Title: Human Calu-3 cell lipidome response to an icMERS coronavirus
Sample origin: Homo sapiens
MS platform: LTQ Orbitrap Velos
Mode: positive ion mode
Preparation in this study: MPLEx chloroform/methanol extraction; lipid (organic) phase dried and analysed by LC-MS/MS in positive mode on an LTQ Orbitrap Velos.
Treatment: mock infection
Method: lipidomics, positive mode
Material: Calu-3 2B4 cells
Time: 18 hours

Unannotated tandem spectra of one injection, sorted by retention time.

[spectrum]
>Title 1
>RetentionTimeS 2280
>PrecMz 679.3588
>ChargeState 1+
m/z (Th)	abundance
670.6032	26.0
662.5544	100.0
661.6154	91.2
660.7365	34.7
643.4535	31.2
635.4459	24.9
623.3793	47.2
621.6492	32.9
619.5538	40.1
594.2507	34.6

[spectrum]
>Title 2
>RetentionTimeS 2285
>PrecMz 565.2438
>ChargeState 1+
m/z (Th)	abundance
548.3834	3.2
547.5165	10.2
546.6392	5.5
509.2348	100.0
453.1352	5.2
371.0407	4.8
335.1669	15.3
279.0915	6.0
271.1825	10.3
241.1675	2.7

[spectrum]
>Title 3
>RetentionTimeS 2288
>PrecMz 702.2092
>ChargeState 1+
m/z (Th)	abundance
685.5245	21.0
667.0773	69.1
519.1707	12.1
445.1118	100.0
429.1076	60.6
371.1156	48.9
355.0480	29.1
297.0951	14.7
281.1890	11.3
223.0123	23.2

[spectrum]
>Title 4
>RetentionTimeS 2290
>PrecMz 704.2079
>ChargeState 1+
m/z (Th)	abundance
686.6109	41.7
685.8079	37.2
669.2607	100.0
668.6316	55.6
447.1203	60.5
445.1865	38.9
431.1281	56.7
373.2027	33.8
355.1306	27.4
184.0391	76.0

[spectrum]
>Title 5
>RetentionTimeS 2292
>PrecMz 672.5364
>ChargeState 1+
m/z (Th)	abundance
657.6234	2.9
613.6210	5.2
612.5948	30.0
597.5509	3.7
560.4940	100.0
556.5797	2.9
501.4754	7.8
500.4962	4.5
475.4591	56.9
363.3350	4.3

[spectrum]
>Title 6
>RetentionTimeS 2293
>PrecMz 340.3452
m/z (Th)	abundance
323.3152	100.0
305.3352	43.9
304.3228	17.2
298.3045	4.2
284.3511	2.9
270.2929	4.0
256.3068	3.2
241.2910	2.6
213.2382	3.2
135.1223	3.0

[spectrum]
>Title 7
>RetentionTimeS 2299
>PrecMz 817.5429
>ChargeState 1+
m/z (Th)	abundance
757.3456	1.5
733.6384	1.4
692.1597	1.4
658.1105	1.7
507.2469	1.8
470.2296	2.0
387.2883	1.4
219.1737	100.0
184.0729	11.4
163.1111	19.2

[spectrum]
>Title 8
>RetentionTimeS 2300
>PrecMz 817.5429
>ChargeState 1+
m/z (Th)	abundance
800.7153	2.9
799.7603	2.1
688.4432	19.0
687.7479	4.4
633.0263	3.4
632.3058	100.0
576.3021	74.1
575.3323	2.7
479.3675	4.1
219.1485	7.7

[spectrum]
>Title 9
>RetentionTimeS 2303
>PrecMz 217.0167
m/z (Th)	abundance
199.9568	5.4
199.0612	41.5
189.1089	5.6
176.0035	11.8
175.1080	10.9
173.2049	54.9
157.9832	5.4
157.0447	100.0
155.0923	35.3
115.0731	9.0

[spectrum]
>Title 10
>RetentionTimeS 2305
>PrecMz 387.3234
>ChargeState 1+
m/z (Th)	abundance
387.3196	47.2
370.2644	6.9
369.2623	9.4
352.4002	1.8
301.8948	1.2
219.0792	8.4
202.1202	4.8
201.0526	100.0
197.0676	1.2
173.0094	10.9

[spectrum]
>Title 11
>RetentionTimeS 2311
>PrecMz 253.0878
m/z (Th)	abundance
236.2443	21.4
235.2605	100.0
217.2057	26.5
210.9979	74.4
207.1613	12.5
196.1583	26.6
194.9690	55.0
193.0061	39.9
123.0391	12.5
59.0522	22.5

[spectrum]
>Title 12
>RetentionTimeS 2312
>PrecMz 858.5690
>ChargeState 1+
m/z (Th)	abundance
840.7907	42.7
799.6550	29.6
798.6889	49.1
774.2444	23.5
773.1011	28.9
771.5590	100.0
673.6914	64.7
659.6647	30.6
651.6198	18.1
183.9797	26.2

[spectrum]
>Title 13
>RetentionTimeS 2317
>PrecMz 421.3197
m/z (Th)	abundance
403.3651	100.0
376.3580	16.9
295.2530	26.9
294.1695	17.5
277.1926	50.8
276.1176	55.9
275.0475	24.3
128.0613	37.9
127.0253	60.5
85.0155	22.1

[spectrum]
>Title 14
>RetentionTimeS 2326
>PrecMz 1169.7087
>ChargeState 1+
m/z (Th)	abundance
1152.6875	100.0
1151.4993	39.4
1133.9950	44.4
1125.4978	36.5
1112.6429	50.6
1095.7927	30.4
1084.7374	25.2
1069.4725	29.7
900.7419	21.1
733.6548	18.9

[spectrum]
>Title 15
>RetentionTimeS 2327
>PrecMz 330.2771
m/z (Th)	abundance
313.2172	86.6
312.3355	80.0
295.1151	17.3
288.1805	12.8
270.2234	100.0
255.0922	12.7
252.9756	43.5
249.1508	12.0
244.9117	33.0
203.1407	17.2

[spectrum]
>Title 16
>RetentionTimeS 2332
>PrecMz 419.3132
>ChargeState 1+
m/z (Th)	abundance
293.1687	47.3
289.0522	12.0
275.1463	100.0
261.1292	10.2
148.9753	10.6
141.0261	8.2
127.0511	87.3
113.0401	7.4
85.0314	28.6
71.0669	12.7

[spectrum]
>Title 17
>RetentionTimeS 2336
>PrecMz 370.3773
m/z (Th)	abundance
353.0433	5.9
352.3561	31.6
329.0063	9.2
310.9955	7.8
300.3254	6.6
282.3138	4.0
268.9487	6.2
195.0355	100.0
128.9529	4.2
116.9676	8.4

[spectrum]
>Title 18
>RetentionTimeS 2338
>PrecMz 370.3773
m/z (Th)	abundance
355.1700	1.8
353.3114	11.5
352.4236	100.0
334.7249	1.8
329.0176	30.3
311.2825	2.2
310.2706	3.7
295.0952	4.3
284.9499	2.5
195.0373	7.5

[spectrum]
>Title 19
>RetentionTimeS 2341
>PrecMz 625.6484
m/z (Th)	abundance
401.3853	1.9
364.9148	1.7
341.3055	2.9
338.3855	1.8
314.3314	51.3
313.3285	100.0
312.3252	50.7
226.8269	1.8
188.8840	1.8
186.0748	1.8

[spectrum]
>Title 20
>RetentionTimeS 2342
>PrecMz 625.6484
m/z (Th)	abundance
608.5024	1.6
607.5142	1.9
341.2833	1.4
314.9679	2.0
314.2935	49.5
313.2982	100.0
312.3390	48.9

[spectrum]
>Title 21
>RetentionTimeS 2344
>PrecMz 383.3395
m/z (Th)	abundance
366.3990	17.8
365.3627	100.0
355.3722	9.7
347.2762	11.1
327.2646	15.4
323.3235	25.5
311.3747	12.0
301.2545	12.0
271.2727	10.0
251.2379	8.9

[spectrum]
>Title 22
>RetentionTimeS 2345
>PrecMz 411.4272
m/z (Th)	abundance
394.2452	26.4
393.2477	100.0
369.2640	7.9
353.3618	10.5
351.3483	24.5
345.3733	9.6
329.1286	9.7
327.0839	12.6
239.1432	11.6
216.9421	77.6

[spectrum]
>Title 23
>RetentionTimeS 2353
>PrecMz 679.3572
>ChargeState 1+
m/z (Th)	abundance
662.5444	100.0
661.3480	67.2
641.8760	14.8
621.4390	17.9
619.1594	22.1
617.4092	20.5
605.5054	17.8
594.2613	14.1
591.5495	15.9
443.5233	12.5

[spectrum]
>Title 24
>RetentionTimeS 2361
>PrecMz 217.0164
m/z (Th)	abundance
199.1965	48.1
175.9961	14.1
175.1573	8.7
173.0690	54.1
157.9812	13.4
157.0329	100.0
155.0486	45.4
143.1534	5.4
133.0612	6.0
129.0722	8.3

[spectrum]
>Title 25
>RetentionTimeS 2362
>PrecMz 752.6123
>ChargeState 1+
m/z (Th)	abundance
735.6228	29.5
734.5887	20.5
667.3737	11.3
654.5699	8.4
611.5382	15.5
505.0839	7.9
441.2617	100.0
392.3980	11.0
283.2166	91.0
171.0331	26.2

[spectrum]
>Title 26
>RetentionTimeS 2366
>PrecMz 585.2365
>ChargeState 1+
m/z (Th)	abundance
568.2014	100.0
567.3729	22.6
566.2740	3.7
473.4780	1.0
472.5053	3.4
339.9530	25.1
211.0883	33.5

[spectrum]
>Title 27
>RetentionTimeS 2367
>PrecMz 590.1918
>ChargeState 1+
m/z (Th)	abundance
573.4153	100.0
572.6140	61.7
571.7247	37.6
554.6705	9.3
553.9419	7.2
545.6489	7.1
531.3969	9.6
530.5256	17.4
529.3139	10.9
505.1284	12.7

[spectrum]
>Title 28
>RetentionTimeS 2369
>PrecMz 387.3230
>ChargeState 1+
m/z (Th)	abundance
370.2899	1.3
369.3071	10.5
331.1901	3.6
329.0154	1.3
229.2193	1.1
219.0948	8.3
203.0398	1.0
202.0042	2.8
201.0528	100.0
173.0261	9.1

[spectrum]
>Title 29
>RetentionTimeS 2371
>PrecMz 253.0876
m/z (Th)	abundance
236.2696	12.3
235.1867	100.0
217.1813	16.1
211.0467	67.6
207.2450	6.8
196.2037	18.0
195.0103	51.0
193.0692	35.8
169.0231	9.3
139.1369	6.2

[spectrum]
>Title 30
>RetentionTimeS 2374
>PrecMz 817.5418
m/z (Th)	abundance
800.5024	32.3
799.4601	33.7
744.5450	48.5
743.9045	20.1
732.7434	10.2
688.4076	71.8
632.4946	63.9
481.3233	10.7
479.2328	100.0
459.3112	66.5
